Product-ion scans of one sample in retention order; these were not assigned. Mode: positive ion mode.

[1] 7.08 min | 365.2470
(329.2217,81);
(308.2767,107);
(307.2843,274);
(307.2708,999);
(303.1937,62);
(262.2162,375);
(241.2381,67);
(240.2445,132);
(240.2319,826);
(126.0531,340)

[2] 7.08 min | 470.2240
(424.2365,67);
(398.2692,64);
(384.2179,45);
(366.1982,49);
(301.1270,41);
(265.1075,856);
(247.0977,117);
(207.0644,999);
(189.0554,217);
(149.0236,423)

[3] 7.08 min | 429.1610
(412.2185,168);
(389.2335,514);
(388.2136,275);
(383.2436,210);
(371.1850,210);
(306.1421,340);
(207.0665,982);
(149.0227,999);
(144.0580,257);
(144.0516,233)

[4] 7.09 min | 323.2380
(224.1638,355);
(196.1780,118);
(196.1685,157);
(143.0909,110);
(142.0869,273);
(125.0585,283);
(124.0760,999);
(114.0881,103);
(96.0876,101);
(96.0798,107)

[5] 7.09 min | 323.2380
(237.1291,160);
(224.1652,999);
(223.1793,188);
(196.1640,186);
(149.0972,175);
(142.0817,336);
(125.0609,229);
(124.0805,457);
(124.0731,610);
(100.1100,195)

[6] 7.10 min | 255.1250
(241.1742,129);
(240.0984,195);
(238.1602,999);
(223.1321,170);
(212.1413,159);
(209.1176,111);
(182.1055,97);
(173.0726,134);
(131.0482,134);
(115.0554,103)

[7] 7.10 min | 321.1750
(257.1882,264);
(223.1297,300);
(177.1266,999);
(171.1174,892);
(159.1210,399);
(149.1344,409);
(147.1179,323);
(127.0756,619);
(121.0663,217);
(99.0788,359)

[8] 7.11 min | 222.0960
(208.1086,203);
(207.1149,514);
(207.1010,999);
(206.0993,147);
(192.0914,165);
(191.0709,134);
(188.0939,144);
(165.0732,189);
(159.1181,158);
(93.0740,147)

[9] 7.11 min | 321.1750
(257.1882,351);
(223.1291,514);
(177.1299,999);
(171.1223,371);
(171.1141,594);
(149.1324,495);
(127.0779,471);
(121.0619,328);
(99.0834,256);
(99.0765,446)

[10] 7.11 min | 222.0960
(207.1073,999);
(206.0968,203);
(181.0826,103);
(155.0496,101);
(144.0964,105);
(135.0783,94);
(134.9970,92);
(131.0821,118);
(105.0690,110);
(93.0682,107)

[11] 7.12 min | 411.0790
(371.1996,107);
(371.1804,442);
(353.0741,616);
(353.0619,132);
(343.1848,138);
(249.0870,104);
(213.0589,100);
(189.0622,165);
(149.0224,999);
(121.0354,130)

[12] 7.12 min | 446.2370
(354.0717,334);
(353.0676,753);
(260.1500,497);
(260.1395,910);
(207.0727,272);
(207.0625,610);
(205.0504,833);
(160.0544,999);
(149.0299,402);
(149.0214,732)

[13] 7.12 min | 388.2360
(347.1880,676);
(345.2133,371);
(328.2683,791);
(328.2460,709);
(306.1791,305);
(270.2433,999);
(174.0784,603);
(116.0728,598);
(96.0331,305);
(81.0747,479)

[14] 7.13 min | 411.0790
(371.1918,429);
(371.1715,332);
(353.0640,563);
(311.0584,431);
(223.1056,159);
(189.0573,214);
(150.0288,120);
(149.0327,152);
(149.0235,999);
(100.1124,157)

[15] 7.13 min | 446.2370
(411.1174,171);
(355.0824,294);
(353.0643,282);
(263.0942,410);
(260.1382,330);
(207.0664,999);
(205.0547,217);
(205.0471,266);
(160.0545,398);
(149.0225,809)

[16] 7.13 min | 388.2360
(328.2497,999);
(307.2346,174);
(305.9067,205);
(270.2453,621);
(265.0276,314);
(238.2128,333);
(227.0317,212);
(174.0746,749);
(116.0703,439);
(83.0910,178)

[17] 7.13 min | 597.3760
(581.3412,294);
(538.2023,328);
(425.2020,294);
(348.0569,294);
(343.1546,286);
(317.1884,391);
(311.9893,315);
(304.2089,517);
(303.2057,999);
(265.2013,294)

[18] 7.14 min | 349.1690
(331.2198,702);
(313.1872,702);
(285.1886,585);
(257.1863,531);
(244.1919,673);
(244.1807,549);
(243.1829,999);
(215.1452,738);
(187.1443,567);
(131.0892,765)

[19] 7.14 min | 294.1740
(264.0845,164);
(234.1900,136);
(147.1207,130);
(137.0622,999);
(133.1012,107);
(123.1231,111);
(119.0857,102);
(109.0661,105);
(81.0728,186);
(79.0569,148)

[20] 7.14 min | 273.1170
(171.0849,506);
(157.0727,223);
(157.0588,213);
(145.0703,743);
(145.0622,999);
(129.0694,289);
(117.0735,575);
(117.0685,288);
(115.0579,289);
(91.0532,202)

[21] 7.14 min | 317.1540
(299.2433,63);
(273.1968,88);
(236.1646,999);
(213.1606,68);
(190.0865,70);
(183.1867,83);
(183.1777,91);
(157.1054,74);
(119.0821,81);
(91.0565,70)

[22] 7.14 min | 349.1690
(285.1933,608);
(244.1848,572);
(243.1776,917);
(215.1496,835);
(215.1419,999);
(201.1277,511);
(197.1374,901);
(181.0867,584);
(173.1326,658);
(161.1013,511)

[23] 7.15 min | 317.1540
(256.1432,210);
(236.1714,999);
(236.1594,663);
(199.1468,122);
(185.1042,108);
(161.0867,99);
(159.1215,165);
(145.1007,148);
(133.1040,90);
(112.1144,95)

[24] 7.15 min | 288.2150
(270.2255,215);
(243.1799,171);
(242.2559,330);
(242.2400,210);
(207.1883,999);
(190.0878,171);
(132.0436,596);
(106.0909,205);
(88.0736,868);
(74.0613,187)

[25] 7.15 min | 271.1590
(254.2020,555);
(199.1460,410);
(155.0878,594);
(143.0863,999);
(135.0442,512);
(131.0894,591);
(119.0894,430);
(117.0753,656);
(105.0736,772);
(93.0706,421)

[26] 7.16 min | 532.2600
(491.2405,598);
(481.0894,484);
(468.8300,577);
(390.1424,526);
(352.1506,762);
(297.1584,453);
(280.7047,999);
(243.1068,422);
(114.0535,422);
(113.1001,463)

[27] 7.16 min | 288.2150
(242.2491,491);
(207.1871,267);
(206.0837,270);
(161.1003,185);
(132.0493,168);
(132.0424,463);
(117.0719,185);
(106.0842,203);
(92.0608,134);
(88.0771,999)

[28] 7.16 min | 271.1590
(199.1582,232);
(199.1445,152);
(171.1266,158);
(167.0855,170);
(155.0889,305);
(143.0889,859);
(135.0445,182);
(131.0837,155);
(107.0519,233);
(100.0759,999)

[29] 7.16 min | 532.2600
(491.0432,734);
(481.2569,624);
(461.2660,905);
(455.2076,578);
(439.2043,703);
(415.2582,500);
(383.2302,640);
(368.1904,999);
(287.1703,937);
(105.0789,624)

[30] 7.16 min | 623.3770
(605.3633,520);
(556.3000,643);
(543.6946,999);
(518.8290,534);
(465.1568,493);
(444.9845,561);
(413.1365,575);
(334.1452,520);
(269.0488,889);
(205.1210,479)

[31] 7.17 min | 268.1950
(133.1031,440);
(123.1231,589);
(123.1152,999);
(105.0687,343);
(101.1175,148);
(100.1171,604);
(100.1098,869);
(93.0687,167);
(83.0915,374);
(81.0717,688)

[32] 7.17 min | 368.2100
(333.2055,98);
(288.2023,114);
(287.2015,999);
(269.1974,140);
(259.2050,186);
(241.2084,113);
(241.1958,447);
(199.1522,412);
(199.1433,124);
(173.1312,168)

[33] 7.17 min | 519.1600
(487.2266,419);
(448.3153,451);
(403.1056,815);
(345.1327,435);
(323.1475,999);
(305.0887,324);
(247.0977,332);
(206.0941,332);
(197.0386,546);
(172.0805,285)

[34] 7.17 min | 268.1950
(226.1618,246);
(224.1673,204);
(133.0987,193);
(123.1178,999);
(109.0987,227);
(105.0739,277);
(100.1180,180);
(100.1109,443);
(83.0874,473);
(81.0694,486)

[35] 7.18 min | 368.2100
(288.2046,266);
(287.2120,332);
(287.2000,999);
(245.1575,169);
(242.1966,145);
(241.2030,180);
(241.1930,320);
(199.1467,627);
(185.1296,169);
(173.1341,336)

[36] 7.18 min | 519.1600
(461.1409,790);
(447.2914,790);
(377.7027,709);
(323.1559,709);
(305.1068,999);
(305.0926,790);
(265.1110,941);
(243.1122,825);
(231.1035,941);
(207.0630,732)

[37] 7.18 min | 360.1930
(300.2572,416);
(270.2443,718);
(261.1218,765);
(235.1387,313);
(218.1190,338);
(218.1100,127);
(146.0820,999);
(117.0860,165);
(116.0773,308);
(116.0713,437)

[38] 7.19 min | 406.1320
(389.2347,999);
(365.1621,262);
(341.1245,304);
(256.1559,294);
(254.1391,417);
(229.0428,288);
(192.1195,361);
(187.1104,433);
(162.1345,265);
(149.0237,716)

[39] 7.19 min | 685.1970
(625.2593,250);
(605.7258,459);
(603.3431,263);
(360.2320,317);
(265.1212,243);
(265.1061,999);
(229.0623,243);
(229.0510,459);
(207.0755,354);
(149.0224,317)

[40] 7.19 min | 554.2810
(504.8376,618);
(423.2024,666);
(401.2414,666);
(397.2228,650);
(392.1026,730);
(339.6682,730);
(229.0551,951);
(207.0634,714);
(197.1486,999);
(133.0852,761)

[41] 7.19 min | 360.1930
(300.2580,352);
(270.2502,453);
(270.2376,483);
(261.1185,902);
(235.1376,433);
(218.1115,251);
(146.0873,418);
(146.0806,999);
(116.0744,236);
(116.0690,357)

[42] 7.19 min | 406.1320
(388.2082,627);
(349.1229,735);
(336.0986,708);
(323.9121,999);
(314.2099,708);
(207.0728,699);
(207.0617,763);
(171.0131,636);
(149.0215,808);
(121.0285,681)

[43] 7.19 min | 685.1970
(632.2590,252);
(629.7071,179);
(603.2141,189);
(583.3368,174);
(478.1720,189);
(428.2916,179);
(336.2415,334);
(323.2242,368);
(322.1699,232);
(265.1087,999)

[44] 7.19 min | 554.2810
(491.7675,854);
(481.2805,806);
(448.7750,902);
(435.1060,661);
(396.0746,838);
(351.1927,693);
(300.1536,886);
(236.1388,951);
(207.0660,703);
(99.0466,999)

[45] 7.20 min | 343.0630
(326.2209,123);
(302.1905,999);
(262.2224,174);
(261.1907,139);
(251.1708,133);
(240.2337,143);
(240.2229,168);
(187.0989,142);
(153.0744,151);
(141.9426,139)

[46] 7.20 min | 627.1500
(564.0853,504);
(471.1560,524);
(414.1370,644);
(413.1230,999);
(411.1332,583);
(350.1909,544);
(265.1053,831);
(215.0551,900);
(207.0750,530);
(171.0132,692)

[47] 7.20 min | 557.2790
(550.1462,568);
(540.3675,968);
(539.3005,784);
(479.3670,507);
(473.1454,553);
(394.0780,522);
(359.2032,999);
(329.1879,584);
(210.1930,861);
(144.0762,614)

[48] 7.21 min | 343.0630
(303.1932,164);
(302.2048,493);
(302.1874,999);
(301.1948,201);
(241.2363,69);
(240.2334,123);
(213.0763,67);
(202.9932,65);
(199.0387,70);
(177.1292,63)

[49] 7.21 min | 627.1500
(493.1540,495);
(443.2551,545);
(435.1084,467);
(414.1308,696);
(413.1326,747);
(404.0215,545);
(361.2199,383);
(275.2050,373);
(265.1075,999);
(229.0591,716)

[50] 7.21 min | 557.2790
(529.2614,371);
(446.2741,941);
(443.7497,999);
(419.2442,382);
(351.1911,449);
(293.2098,681);
(221.1164,696);
(186.0677,786);
(163.0888,561);
(121.1015,404)

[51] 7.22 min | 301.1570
(220.1142,64);
(219.1106,999)

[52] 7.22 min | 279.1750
(202.0527,105);
(201.0454,999);
(197.1350,49);
(197.1264,171);
(173.0506,22);
(116.0539,45);
(115.0505,996);
(84.0896,18);
(83.0854,135);
(55.0544,48)

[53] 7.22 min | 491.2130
(435.1885,104);
(435.1713,205);
(333.1721,141);
(214.2527,999);
(181.0662,42);
(181.0559,89)

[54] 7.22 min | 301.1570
(220.1133,55);
(219.1116,999)

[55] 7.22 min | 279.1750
(202.0511,55);
(201.0469,666);
(197.1398,40);
(197.1286,230);
(178.9932,16);
(173.0506,14);
(116.0549,37);
(115.0505,999);
(83.0909,37);
(83.0857,132)

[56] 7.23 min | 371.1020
(297.2491,46);
(253.1931,118);
(252.0959,79);
(251.0910,999);
(223.0943,50);
(212.1982,68);
(211.1815,37);
(169.0896,67);
(168.1823,38);
(141.0918,162)

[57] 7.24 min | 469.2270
(293.1751,54);
(265.1826,31);
(238.1186,121);
(237.1119,999);
(210.1243,38);
(209.1165,342);
(191.1074,30);
(181.0548,20);
(181.0466,39);
(159.0772,221)

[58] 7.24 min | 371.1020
(353.2876,67);
(252.0872,138);
(251.0916,999);
(223.0949,60);
(212.2027,99);
(170.1906,68);
(169.0867,60);
(142.1603,60);
(141.0902,172);
(125.1023,47)

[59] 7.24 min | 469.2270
(469.2239,29);
(293.1731,42);
(238.1144,60);
(237.1116,999);
(219.1020,33);
(209.1181,400);
(191.1089,23);
(181.0551,23);
(181.0455,26);
(159.0756,273)

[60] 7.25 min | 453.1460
(368.1422,93);
(367.1378,394);
(282.1044,101);
(281.0992,999);
(196.0708,17);
(196.0598,14);
(195.0623,334)

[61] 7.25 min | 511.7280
(505.0917,128);
(492.2565,97);
(491.7389,297);
(491.2383,608);
(482.0955,191);
(481.0872,999);
(407.0906,212);
(335.0222,138);
(275.0035,93);
(271.0552,119)

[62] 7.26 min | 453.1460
(368.1549,26);
(368.1388,40);
(367.1638,19);
(367.1371,467);
(282.1030,169);
(281.0987,999);
(196.0698,18);
(195.0746,56);
(195.0616,338);
(109.0265,12)

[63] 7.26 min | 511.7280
(491.7401,351);
(491.2397,556);
(482.0915,165);
(481.0851,999);
(407.0815,192);
(275.0109,134);
(271.0671,103);
(271.0549,286);
(261.0303,237);
(161.1360,126)

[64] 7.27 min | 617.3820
(600.3258,679);
(581.3225,613);
(577.3613,999);
(423.3649,866);
(405.3527,759);
(399.2061,853);
(386.2566,600);
(299.2936,906);
(163.1510,733);
(107.0849,959)

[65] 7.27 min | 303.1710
(303.1729,594);
(298.0494,762);
(285.2392,815);
(194.1316,999);
(187.0803,749);
(176.1610,775);
(169.0995,959);
(161.0576,640);
(131.0862,578);
(69.0749,631)

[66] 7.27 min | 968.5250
(968.5183,999);
(948.7993,43);
(935.5132,28);
(823.4499,27);
(809.3261,48);
(797.9073,27);
(578.0385,114);
(530.7091,46);
(336.0326,46);
(333.1060,56)

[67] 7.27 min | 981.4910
(981.4841,999);
(964.4442,65);
(937.3709,113);
(931.3605,68);
(878.2279,81);
(840.3427,191);
(622.2555,77);
(578.2827,68);
(492.1967,72);
(436.4572,63)

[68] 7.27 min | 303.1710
(286.2646,557);
(243.1361,639);
(222.1324,704);
(221.0855,672);
(169.1086,672);
(135.0523,885);
(127.0709,753);
(119.0871,786);
(105.0736,999);
(93.9935,802)

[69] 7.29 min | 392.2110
(392.2075,999);
(352.1111,454);
(328.2291,925);
(312.8500,472);
(292.1559,508);
(251.1569,626);
(246.1536,399);
(203.1434,535);
(163.1600,399);
(131.0867,499)

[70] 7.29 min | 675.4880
(668.3536,824);
(593.1309,701);
(524.0440,736);
(505.0635,754);
(504.2867,754);
(449.0832,894);
(356.1908,561);
(352.2595,999);
(245.1149,876);
(132.0544,789)

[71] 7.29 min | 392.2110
(352.2380,490);
(351.1578,735);
(347.2043,460);
(292.1487,380);
(267.1580,304);
(246.1467,999);
(199.1590,312);
(197.1354,304);
(147.0894,431);
(124.1131,453)

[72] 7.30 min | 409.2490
(372.2448,111);
(353.1587,83);
(310.1690,83);
(295.1120,87);
(266.1515,103);
(177.0948,107);
(125.0723,103);
(114.0396,121);
(109.1068,83);
(101.0616,999)

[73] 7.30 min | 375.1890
(358.2395,356);
(357.2221,318);
(357.1978,500);
(335.1602,999);
(276.1635,348);
(259.1380,371);
(247.1831,659);
(203.1470,303);
(195.1644,439);
(83.0873,401)

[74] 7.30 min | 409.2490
(374.1847,96);
(351.3101,95);
(351.2973,139);
(285.0907,68);
(270.1153,104);
(221.0967,83);
(200.1095,90);
(114.0385,214);
(107.0562,88);
(101.0596,999)

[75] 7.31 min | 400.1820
(360.2424,336);
(360.2216,458);
(359.2185,791);
(355.1890,999);
(311.2133,273);
(311.1993,494);
(292.2253,575);
(278.8221,275);
(270.2529,310);
(263.1087,222)

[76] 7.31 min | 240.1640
(166.0729,99);
(157.1003,84);
(155.0869,85);
(143.0848,105);
(131.1618,123);
(130.1596,596);
(117.1073,96);
(111.0438,999);
(83.0485,146);
(74.1032,94)

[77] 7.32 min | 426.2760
(426.2771,120);
(408.2555,82);
(398.2329,114);
(385.1569,116);
(385.1360,100);
(273.1393,97);
(212.1003,156);
(117.1004,160);
(101.0626,999);
(101.0574,809)

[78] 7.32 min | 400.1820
(360.2095,247);
(359.2253,999);
(359.2082,640);
(358.2176,313);
(356.2241,432);
(338.1766,741);
(319.2378,548);
(311.1969,261);
(237.1610,574);
(116.0701,256)

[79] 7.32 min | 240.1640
(198.1120,98);
(198.0919,71);
(185.0975,149);
(182.1086,75);
(182.0759,70);
(166.0798,82);
(155.0870,119);
(131.1659,76);
(130.1596,799);
(111.0454,999)

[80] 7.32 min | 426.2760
(409.1610,78);
(387.1278,67);
(386.2083,151);
(385.2097,180);
(265.0784,66);
(244.1086,65);
(238.1239,84);
(175.1360,90);
(117.0873,71);
(101.0589,999)

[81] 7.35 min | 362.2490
(321.1353,74);
(285.1613,12);
(281.2121,17);
(281.2003,15);
(280.2014,157);
(198.1280,153);
(182.1115,20);
(182.1001,95);
(181.0968,999);
(149.0255,86)

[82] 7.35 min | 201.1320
(146.1029,317);
(145.1064,360);
(145.1003,899);
(131.0894,999);
(130.0736,314);
(119.0852,657);
(117.0710,639);
(105.0698,516);
(91.0606,427);
(91.0535,470)

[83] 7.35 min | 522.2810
(505.3735,335);
(487.2333,357);
(486.3397,428);
(404.2279,371);
(348.2164,428);
(292.1896,999);
(292.1773,439);
(265.1104,328);
(257.0595,464);
(253.1119,385)

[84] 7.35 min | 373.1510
(356.2282,392);
(333.2190,428);
(332.1229,381);
(310.1800,416);
(291.1467,440);
(237.0854,381);
(233.0261,999);
(208.1054,559);
(153.0970,892);
(133.1031,392)

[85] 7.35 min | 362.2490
(322.1402,32);
(321.1331,126);
(285.1552,18);
(280.2040,106);
(280.1919,24);
(198.1225,93);
(182.1034,80);
(181.0969,999);
(149.0307,26);
(149.0247,62)

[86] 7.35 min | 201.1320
(145.1004,628);
(143.0827,128);
(131.0889,513);
(130.0809,121);
(119.0878,999);
(117.0696,395);
(115.0543,111);
(105.0695,312);
(95.0871,228);
(91.0574,394)

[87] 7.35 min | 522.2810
(479.3532,677);
(412.2145,666);
(375.0336,566);
(292.1975,999);
(292.1849,777);
(265.1217,699);
(262.1428,555);
(229.0447,908);
(207.0742,577);
(107.0483,477)

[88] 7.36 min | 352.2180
(317.2116,41);
(299.1995,192);
(271.2100,81);
(247.1691,60);
(230.1721,46);
(230.1603,85);
(229.1588,641);
(202.1678,95);
(201.1630,999);
(145.1017,41)

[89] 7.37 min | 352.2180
(317.2209,37);
(300.2050,55);
(299.2008,173);
(271.2047,41);
(230.1572,39);
(229.1581,550);
(211.1503,54);
(202.1674,101);
(201.1656,999);
(159.1211,40)

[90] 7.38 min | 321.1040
(286.1561,329);
(285.1690,702);
(285.1547,999);
(277.2250,217);
(263.1599,170);
(205.0923,158);
(185.0922,275);
(181.0971,139);
(140.0690,143);
(115.0556,166)

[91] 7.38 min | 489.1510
(413.1221,82);
(355.0820,739);
(297.0414,329);
(266.1141,108);
(265.1071,999);
(247.0997,153);
(208.0746,86);
(207.0655,968);
(189.0554,499);
(149.0226,534)

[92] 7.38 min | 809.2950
(792.5246,34);
(512.1853,96);
(512.1540,147);
(511.1573,999);
(481.1134,50);
(415.1635,37);
(323.1411,61);
(322.1316,93);
(321.1436,317);
(321.1290,586)

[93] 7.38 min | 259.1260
(213.1165,127);
(177.0840,275);
(177.0747,213);
(175.1129,132);
(134.0781,952);
(134.0707,364);
(134.0662,209);
(100.1185,162);
(98.0980,999);
(81.0692,394)

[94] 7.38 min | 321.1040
(312.1122,168);
(285.1555,999);
(277.2220,331);
(252.1066,168);
(243.0877,273);
(240.1740,237);
(239.0963,179);
(239.0593,200);
(164.8847,158);
(144.0404,174)

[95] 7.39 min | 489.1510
(355.0821,999);
(297.0391,462);
(266.1164,256);
(265.1275,426);
(265.1089,913);
(208.0737,264);
(207.0701,871);
(207.0600,744);
(189.0545,284);
(149.0219,671)

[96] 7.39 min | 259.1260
(185.0348,90);
(177.0811,110);
(161.1039,112);
(134.0731,501);
(134.0656,99);
(129.0299,127);
(100.1186,108);
(98.0975,999);
(82.0792,85);
(81.0716,808)

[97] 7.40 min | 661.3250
(644.2712,373);
(527.0137,353);
(463.1157,676);
(390.1481,454);
(358.2082,333);
(329.1783,434);
(265.2296,333);
(209.1486,333);
(177.1204,484);
(174.0260,999)

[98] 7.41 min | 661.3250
(537.1426,240);
(527.1894,180);
(433.1223,170);
(199.1460,195);
(174.0340,999);
(174.0240,205);
(166.0844,230);
(130.0459,179);
(130.0383,240);
(121.0064,280)

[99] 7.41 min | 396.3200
(357.2097,176);
(355.1964,128);
(337.2123,48);
(265.1404,52);
(255.2179,255);
(254.2128,999);
(241.0746,43);
(172.1296,87);
(154.1252,87);
(126.1296,84)

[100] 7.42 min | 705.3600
(705.3633,999);
(664.0286,41);
(647.3255,32);
(626.4694,32);
(577.4348,33);
(266.1779,32);
(259.1420,107);
(231.1628,39);
(220.1675,39);
(120.0849,40)

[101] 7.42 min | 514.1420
(415.8598,446);
(360.6846,975);
(331.1734,306);
(267.1154,999);
(263.1173,306);
(229.0505,322);
(207.0650,710);
(198.0814,405);
(119.0381,306);
(87.0442,578)

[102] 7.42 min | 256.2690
(238.1597,767);
(223.0480,585);
(214.2262,313);
(213.1498,868);
(185.1174,999);
(184.0735,384);
(183.1424,353);
(171.1193,615);
(147.0715,303);
(113.1062,303)

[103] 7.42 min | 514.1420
(456.1249,577);
(456.0929,732);
(431.2834,957);
(266.1133,591);
(265.1041,886);
(210.0758,535);
(207.0622,999);
(190.0601,704);
(149.0197,633);
(85.0888,914)

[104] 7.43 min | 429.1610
(412.2716,999);
(397.1628,556);
(385.2187,670);
(297.1331,531);
(254.2129,544);
(248.9854,759);
(240.2332,506);
(212.1751,544);
(191.1747,607);
(144.0693,556)

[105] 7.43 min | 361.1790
(321.2065,999);
(279.2007,624);
(222.1236,466);
(221.1098,850);
(218.1202,533);
(216.0942,466);
(204.0849,466);
(183.0654,500);
(145.1043,540);
(123.1158,599)

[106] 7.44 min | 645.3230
(645.3161,858);
(586.2684,270);
(569.1620,297);
(355.0836,337);
(265.1173,999);
(231.1033,256);
(215.0870,283);
(207.0653,920);
(157.0460,520);
(149.0226,283)

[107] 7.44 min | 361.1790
(343.1827,500);
(321.1349,688);
(316.2490,513);
(282.1649,526);
(279.9800,445);
(205.0915,540);
(189.0646,526);
(149.0243,999);
(131.0515,553);
(105.0708,742)

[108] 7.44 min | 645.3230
(628.3519,560);
(435.2458,420);
(421.1180,410);
(413.1124,600);
(409.1282,560);
(355.0839,400);
(354.1661,670);
(342.1927,630);
(207.0681,999);
(194.1257,420)

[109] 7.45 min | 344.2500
(285.2624,67);
(284.2582,519);
(271.2600,20);
(271.2455,96);
(270.2433,999);
(131.0935,19);
(130.0865,513);
(117.0706,20);
(116.0709,902);
(74.0590,18)

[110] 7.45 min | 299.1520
(282.2174,999);
(241.0828,444);
(239.1087,770);
(200.0277,663);
(178.0715,333);
(161.1253,454);
(135.0979,313);
(121.0977,605);
(92.0600,283);
(83.0923,323)

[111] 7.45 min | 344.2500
(285.2592,94);
(284.2585,440);
(271.2613,24);
(271.2503,71);
(270.2420,843);
(131.0910,21);
(130.0867,573);
(117.0733,60);
(116.0704,999);
(74.0609,20)

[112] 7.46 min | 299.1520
(281.1468,370);
(271.1372,398);
(200.0343,999);
(194.1312,370);
(190.1308,379);
(165.1153,379);
(155.0762,490);
(154.0813,379);
(136.1237,379);
(81.0680,361)

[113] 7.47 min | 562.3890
(509.2799,480);
(504.1201,441);
(474.7024,656);
(456.1592,323);
(430.7431,304);
(350.1236,392);
(268.0364,402);
(207.0662,421);
(149.0343,392);
(138.0633,999)

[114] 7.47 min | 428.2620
(411.2539,198);
(410.2468,999);
(392.2358,373);
(388.2331,138);
(309.0768,410);
(255.2078,161);
(254.2246,461);
(254.2096,718);
(254.1960,134);
(205.1346,180)

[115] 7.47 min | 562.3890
(514.1758,677);
(465.1960,564);
(376.8357,645);
(371.1466,757);
(268.0865,999);
(244.0969,789);
(198.0893,741);
(198.0231,596);
(133.0892,757);
(107.0561,548)

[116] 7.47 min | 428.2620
(411.2573,552);
(410.2555,227);
(410.2406,999);
(387.2123,209);
(387.1572,488);
(309.0818,494);
(254.2253,403);
(254.2148,956);
(207.1418,317);
(139.1202,235)

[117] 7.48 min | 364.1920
(323.1941,91);
(305.2228,122);
(305.2078,185);
(304.2048,999);
(265.0906,109);
(235.0977,105);
(232.1852,131);
(184.0605,111);
(107.0880,163);
(74.0365,93)

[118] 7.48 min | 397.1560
(379.1945,59);
(357.2184,551);
(357.2016,999);
(356.2358,52);
(274.0845,56);
(216.1399,59);
(210.0890,234);
(209.0795,220);
(123.0426,130);
(110.0350,570)

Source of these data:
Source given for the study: cover crops
Preparation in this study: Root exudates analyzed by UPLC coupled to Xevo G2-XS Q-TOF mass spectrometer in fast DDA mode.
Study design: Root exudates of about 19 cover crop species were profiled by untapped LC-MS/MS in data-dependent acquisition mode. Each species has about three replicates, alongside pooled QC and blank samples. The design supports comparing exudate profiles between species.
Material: root exudate
Title: CoverCrop RootExudates LCMS/MS DDA
Tags: cover crops
Repository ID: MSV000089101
